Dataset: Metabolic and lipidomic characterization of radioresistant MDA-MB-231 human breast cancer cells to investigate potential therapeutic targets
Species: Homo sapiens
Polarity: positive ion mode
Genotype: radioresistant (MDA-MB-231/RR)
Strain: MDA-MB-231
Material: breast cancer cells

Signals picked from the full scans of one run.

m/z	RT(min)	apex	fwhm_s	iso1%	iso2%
811.3	0.32	2.0e4	4	-	-
960.0	0.32	2.0e4	4	-	-
587.1	0.32	1.9e4	4	-	-
591.2	0.32	2.2e4	7	-	-
823.9	0.32	2.2e4	3	-	-
748.5	0.32	2.0e4	9	-	-
813.6	0.32	1.9e4	10	-	-
631.4	0.32	1.9e4	2	-	-
599.0	0.32	1.9e4	9	-	-
761.2	0.33	3.7e4	1	-	-
686.0	0.33	2.9e4	6	-	-
836.1	0.33	2.0e4	2	-	-
792.5	0.33	1.9e4	4	-	-
763.8	0.33	1.8e4	4	-	-
775.0	0.33	2.8e4	3	-	-
687.2	0.33	2.6e4	14	59	-
791.0	0.33	2.1e4	3	-	-
1070.2	0.33	1.9e4	2	-	-
639.8	0.33	1.9e4	3	-	-
806.3	0.33	2.3e4	14	66	-
790.3	0.33	2.3e4	6	-	-
598.4	0.33	2.0e4	5	-	-
1009.8	0.33	3.5e4	3	-	-
720.6	0.33	3.5e4	2	-	-
732.9	0.33	2.5e4	2	-	-
622.6	0.33	2.4e4	4	-	-
807.8	0.33	1.9e4	1	-	-
578.0	0.33	3.4e4	14	-	-
798.9	0.33	3.2e4	4	-	-
831.9	0.33	2.9e4	5	-	-
687.4	0.33	2.2e4	4	-	-
596.2	0.33	2.2e4	6	-	-
624.1	0.33	2.1e4	4	-	-
640.4	0.33	2.0e4	10	-	-
827.4	0.33	1.9e4	3	-	-
774.8	0.34	3.2e4	13	-	-
835.1	0.34	2.4e4	14	-	-
575.8	0.34	2.2e4	4	-	-
643.0	0.34	1.9e4	5	-	-
833.1	0.34	3.1e4	5	-	-
